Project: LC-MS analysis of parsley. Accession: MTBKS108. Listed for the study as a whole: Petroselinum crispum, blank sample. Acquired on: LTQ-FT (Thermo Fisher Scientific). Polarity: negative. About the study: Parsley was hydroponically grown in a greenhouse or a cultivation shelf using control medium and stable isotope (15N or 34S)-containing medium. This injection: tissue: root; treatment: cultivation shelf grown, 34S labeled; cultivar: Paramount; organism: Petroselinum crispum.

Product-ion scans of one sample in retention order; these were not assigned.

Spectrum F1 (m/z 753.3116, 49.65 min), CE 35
362.2699 4
415.3174 3
509.3394 8
510.3550 8
539.3113 8
540.3135 8
557.1978 13
558.3924 11
563.3347 5
564.3558 5
593.2383 3
594.3386 4
611.2110 15
612.3209 15
657.4291 5
658.4946 9
687.4600 19
688.4296 34
700.4154 6
705.2980 49
706.2748 78
717.3506 20
718.3118 36
735.2777 64
736.2806 100

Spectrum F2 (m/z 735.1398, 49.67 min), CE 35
269.0961 4
564.1619 5
647.6765 33
648.2950 100
691.9937 7
700.4126 6
717.5399 4

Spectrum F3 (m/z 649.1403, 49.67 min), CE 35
473.4290 12
487.2505 5
547.3041 4
566.4832 4
587.2514 9
588.2221 66
589.2772 100
605.4423 19
606.3375 74
607.2107 93
631.3926 9

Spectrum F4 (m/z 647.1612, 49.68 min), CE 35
587.2532 83
605.2062 100

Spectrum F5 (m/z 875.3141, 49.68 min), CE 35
254.1256 11
272.0792 27
290.2068 6
306.2390 5
308.1028 100
311.1758 7
529.4264 7
531.3448 6
532.2693 11
543.4423 15
544.4326 21
548.2628 8
565.3282 8
566.2510 94
567.2523 5
601.4715 13
602.3090 56
679.3248 7
728.1929 7
745.3406 15
746.3734 70
788.2624 7
789.2502 8
813.4162 6
830.3010 5
831.3093 16
856.3553 8
857.3279 60

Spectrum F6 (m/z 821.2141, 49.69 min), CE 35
777.3137 100
778.3272 14

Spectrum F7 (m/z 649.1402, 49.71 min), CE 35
268.9871 3
473.4127 7
565.2875 3
587.2490 11
588.2444 69
589.2761 80
605.2492 63
606.2610 83
607.2921 100

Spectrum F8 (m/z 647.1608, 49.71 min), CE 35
587.2496 80
605.2283 100

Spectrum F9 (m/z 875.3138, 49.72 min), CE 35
254.0534 11
272.0794 36
290.0615 6
293.1010 6
306.1007 7
308.0931 100
309.1029 6
311.1979 5
531.3769 5
532.4570 10
543.2778 15
544.2982 24
545.3465 7
548.0043 7
564.1237 9
565.4686 23
566.2952 65
568.3635 5
600.1321 8
601.4979 12
602.2563 50
617.2975 5
745.5255 22
746.3517 60
830.9086 9
831.5669 9
856.3526 24
857.4223 53

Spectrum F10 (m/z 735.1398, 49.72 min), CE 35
415.3229 6
547.2048 3
559.3554 3
565.1653 6
567.1656 4
575.2678 43
607.4118 3
647.1567 13
649.2170 100
651.4991 4
691.3383 5
692.1921 4
693.2914 11
707.4205 6
719.2598 18

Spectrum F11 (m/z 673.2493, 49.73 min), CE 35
311.0966 100
347.1956 10
361.3253 13

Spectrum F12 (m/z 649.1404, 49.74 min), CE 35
473.5040 7
587.3173 8
588.2928 50
589.3499 90
605.1599 21
606.3770 52
607.3734 100
631.2551 8

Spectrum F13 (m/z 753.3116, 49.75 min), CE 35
361.3302 3
509.3867 13
521.4191 3
539.3391 11
557.3594 14
563.4396 7
593.3970 5
611.3511 13
657.4801 11
687.3607 32
699.3958 4
705.2840 74
717.3212 33
735.2806 100

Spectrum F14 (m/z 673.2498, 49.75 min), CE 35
311.1147 100
347.2620 11
361.2227 13

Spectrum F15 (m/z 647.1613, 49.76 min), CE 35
587.2867 73
605.2549 100

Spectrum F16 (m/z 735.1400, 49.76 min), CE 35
389.1199 4
415.4237 7
521.2758 5
531.5699 5
535.2656 5
541.1613 4
547.6772 6
553.9987 4
558.4070 4
561.4381 7
575.2734 67
583.1802 5
603.3339 6
605.4496 4
607.2577 9
608.2042 5
640.9360 10
647.2834 10
648.4141 16
649.2902 100
673.6779 6
689.2722 5
693.0873 25
714.8686 8
717.4370 5
719.4722 14

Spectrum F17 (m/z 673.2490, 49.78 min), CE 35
311.0611 100
347.2208 9
361.3176 16

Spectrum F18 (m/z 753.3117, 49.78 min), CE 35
415.2418 5
509.3255 13
521.3827 3
539.2668 10
557.3361 12
563.3898 5
593.3048 4
611.2764 12
657.4930 9
687.4876 32
699.3578 4
705.2798 74
717.3707 34
735.3530 100

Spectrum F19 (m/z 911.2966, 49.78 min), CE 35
400.9822 11
403.1578 13
415.2856 13
541.1481 11
558.3468 16
559.2719 26
564.3062 31
628.0195 12
633.4872 12
675.1776 19
685.2930 11
714.3619 21
715.2536 10
729.1987 11
747.4925 21
782.1985 19
788.6812 19
821.0070 15
849.1584 11
863.4969 12
864.8542 19
866.5457 36
881.1365 42
881.7449 13
883.2214 10
889.6577 12
891.4191 21
893.2762 100

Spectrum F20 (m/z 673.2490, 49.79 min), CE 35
311.1096 100
312.1177 23
347.2175 8
348.2708 3
361.2001 12
362.3323 5

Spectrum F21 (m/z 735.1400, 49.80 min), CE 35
269.2628 4
270.1695 6
271.0185 4
313.2963 3
324.2707 4
443.1161 3
551.3912 3
565.2145 6
571.4081 3
575.1259 68
587.8071 6
607.2117 10
608.2653 18
615.3326 8
617.8370 10
628.9874 4
647.4100 10
648.2542 13
649.2296 100
650.8188 4
655.5169 5
657.3579 4
689.5006 3
690.8582 4
693.0254 16
718.9577 21

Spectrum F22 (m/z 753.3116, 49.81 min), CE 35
361.3016 4
415.3472 4
509.4259 15
539.2765 11
557.2878 16
563.4335 5
593.2357 5
611.3553 16
657.3640 9
687.3789 32
699.4001 5
705.3114 78
717.3502 35
735.2718 100

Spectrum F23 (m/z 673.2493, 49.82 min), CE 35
311.1108 100
312.1323 24
347.3071 10
361.2452 12
362.2737 6

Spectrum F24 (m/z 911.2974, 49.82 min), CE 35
303.0221 30
311.2724 17
407.4502 31
465.5251 13
558.1620 16
579.1393 21
638.4179 18
663.3777 19
675.7281 17
686.4477 25
713.4097 16
720.3389 27
733.0848 23
745.2269 24
747.0316 41
747.6957 20
749.3602 17
781.5477 18
782.2961 33
805.1129 27
849.4699 54
865.0683 15
866.5397 14
867.5348 100
874.8080 28
889.0373 51
891.5114 14
892.3220 36

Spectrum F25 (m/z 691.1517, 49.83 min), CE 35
269.1767 4
545.2671 47
563.3596 100
647.2510 10
659.1197 4
673.0729 4

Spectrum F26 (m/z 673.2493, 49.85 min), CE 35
311.1334 100
312.2087 22
347.2092 8
361.2504 12
362.3054 4

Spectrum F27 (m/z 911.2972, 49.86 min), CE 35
311.3513 43
373.3828 13
527.8565 14
544.9243 48
553.5535 17
586.3282 14
599.4416 21
623.4245 14
661.4929 25
682.9411 24
702.3759 16
725.2028 15
730.3339 47
745.2557 25
747.3726 46
748.6308 51
749.6099 31
769.0378 21
777.4147 42
781.7252 14
804.2805 15
807.7685 26
866.9498 62
874.7932 29
880.4821 13
888.7178 43
892.8970 100
893.5563 36

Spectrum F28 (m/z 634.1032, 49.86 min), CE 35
428.1633 100
454.1381 8
472.0045 64
514.1257 6

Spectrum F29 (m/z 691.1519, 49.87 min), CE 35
269.3380 7
361.1989 5
363.2647 7
421.3459 3
511.1765 3
515.3058 9
545.2570 60
563.3574 100
575.7212 4
647.2788 16

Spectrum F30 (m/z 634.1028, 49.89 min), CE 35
428.1591 100
454.1664 8
472.0110 65
514.1560 6

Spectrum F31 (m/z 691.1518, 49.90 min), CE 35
269.0334 8
493.3715 3
511.2318 5
515.4578 4
528.5480 3
545.1409 42
563.2889 100
595.2053 5
631.4833 3
644.8133 3
647.3210 15
659.1503 4
672.3675 5
673.4973 4

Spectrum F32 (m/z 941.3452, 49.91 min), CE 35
362.1947 17
423.3598 22
434.1400 100
468.2915 18
473.4544 23
488.1354 19
542.0889 22
588.4537 22
721.2220 20
731.4007 38
745.6319 34
765.2394 28
768.9810 21
775.4947 22
807.4203 60
808.1675 17
823.6335 33
825.7704 24
845.2917 53
879.4413 33
887.5803 59
897.4814 76
899.3499 28
903.1777 17
905.4954 47
909.6356 23
911.7518 75
923.5620 48

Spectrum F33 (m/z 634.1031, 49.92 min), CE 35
428.1558 100
454.1718 8
472.1047 67
514.0517 7

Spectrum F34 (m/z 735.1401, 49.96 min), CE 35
533.2740 3
647.2025 100
690.9647 14

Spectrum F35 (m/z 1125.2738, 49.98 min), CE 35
437.4410 14
454.3907 48
628.0391 11
654.3611 31
747.2306 30
787.2568 75
909.2178 25
916.9937 34
948.7742 49
977.1366 61
1021.3906 8
1042.4468 9
1058.3358 21
1061.3800 26
1065.1230 72
1077.7341 80
1095.1066 11
1106.0898 100

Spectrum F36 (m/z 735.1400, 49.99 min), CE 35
647.2914 100
691.0823 10

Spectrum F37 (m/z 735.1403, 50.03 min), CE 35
533.3068 4
647.1648 100
690.9958 10

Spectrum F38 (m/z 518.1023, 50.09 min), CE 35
269.1528 100
270.0094 18
304.1127 5
311.3891 5
314.0817 9
318.1955 54
327.1537 13
357.1236 15
400.4755 7
420.2585 34
431.4955 33
432.4459 31
458.0234 9
459.3889 52
473.3573 47
474.3832 77
475.4893 18
476.2202 53
499.7315 8

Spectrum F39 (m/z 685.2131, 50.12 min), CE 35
311.1086 85
343.3174 4
355.1894 49
373.2191 47
655.3439 18
667.2109 100

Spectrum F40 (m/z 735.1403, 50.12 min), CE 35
268.9384 23
270.3211 4
318.3698 4
417.3416 4
448.2457 5
465.3727 5
500.7767 4
534.0497 9
541.6005 6
545.1431 9
546.3263 11
559.5526 19
560.4724 11
563.2767 9
564.2681 6
589.7684 5
607.3824 18
647.5139 21
648.2505 100
650.2429 5
675.2961 7
690.2707 5
691.7456 46
705.4057 39
706.5814 14
713.4175 9
717.4753 34
718.4395 49

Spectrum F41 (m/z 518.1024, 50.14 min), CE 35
268.9934 89
270.3159 54
271.0860 29
277.0162 14
299.2623 13
314.1743 18
315.1458 37
341.3286 19
355.4191 19
381.1736 11
382.3444 41
402.2297 12
423.2843 29
431.9069 36
446.2053 70
453.1809 89
457.3938 15
459.1063 11
473.7253 11
477.7020 100
499.3398 18
500.2631 9
501.1276 25
515.8749 27

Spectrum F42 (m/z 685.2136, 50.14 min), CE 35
311.1893 100
343.2599 4
355.2479 43
373.1400 38
655.2466 21
666.6393 5
667.3532 95

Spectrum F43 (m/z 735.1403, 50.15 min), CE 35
269.0749 13
270.2149 5
283.0527 6
417.2875 9
466.2460 4
515.3336 6
530.0438 5
533.1513 4
541.7280 5
545.1961 7
546.2267 9
559.3370 35
560.0169 6
560.6630 5
563.2802 15
586.9322 4
607.2181 4
629.5710 4
648.2466 100
650.2708 8
673.2927 6
678.6662 5
692.1115 26
692.8426 5
705.3878 33
706.2755 23
717.4053 43
718.4273 43

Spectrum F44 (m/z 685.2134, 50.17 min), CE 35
311.1890 97
343.2494 4
355.2601 45
373.2225 40
655.2211 23
667.3142 100

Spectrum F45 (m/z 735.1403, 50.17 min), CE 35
269.1893 5
488.2039 6
534.1036 15
537.3588 4
541.5861 5
544.2590 6
545.3292 11
546.4383 5
550.5579 4
559.4349 31
560.3428 4
563.2507 11
572.5814 3
606.3299 7
607.2499 5
608.3908 4
648.1517 100
649.1752 4
652.7744 7
658.2659 5
673.4063 7
676.6056 4
692.0705 19
692.6893 4
705.5840 25
706.4841 35
717.5593 48
718.3843 57

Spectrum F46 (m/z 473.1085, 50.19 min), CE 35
268.0915 34
269.0696 100
270.0977 14
311.0930 6

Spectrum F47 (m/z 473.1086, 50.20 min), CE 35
268.1024 35
269.0607 100
270.0609 14
311.0732 6

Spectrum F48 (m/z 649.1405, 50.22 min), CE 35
472.3531 8
473.5073 5
561.3188 4
570.2197 3
588.1464 58
589.2783 100
605.3391 17
606.4560 57
607.2593 99
616.5528 4
627.3996 4

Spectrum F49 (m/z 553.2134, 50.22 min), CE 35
174.9958 16
212.1373 13
256.3214 20
309.1544 30
339.3544 55
351.3890 30
353.1559 20
373.3831 37
399.3030 100
417.2762 65
423.2530 49
425.3820 17
429.2964 13
451.7422 17
461.2740 17
480.9662 21
488.8395 32
493.3392 21
498.6830 32
506.3010 21
508.2974 36
509.5040 66
516.9669 90
523.2183 24
535.1615 38
536.4146 19
538.5634 31
542.5664 41

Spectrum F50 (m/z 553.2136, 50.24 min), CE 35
195.1422 13
225.1045 23
237.0880 10
270.8063 10
272.0883 45
306.3390 10
327.1647 33
343.1062 34
373.3153 33
381.2516 14
391.3773 22
417.3610 23
429.4289 16
431.4816 13
445.4002 16
462.4126 18
491.4080 22
493.5482 15
504.3170 10
505.3527 33
506.1770 15
507.1918 13
509.3253 100
510.2947 35
513.3138 32
530.7480 60
535.2665 75
543.9456 22

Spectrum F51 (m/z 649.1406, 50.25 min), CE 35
242.8721 8
473.4648 12
507.4841 3
530.4688 4
561.4548 5
588.1497 57
589.2551 83
604.2250 7
605.2651 16
606.2348 49
607.3405 100
617.7154 6
629.3109 4
631.5173 4
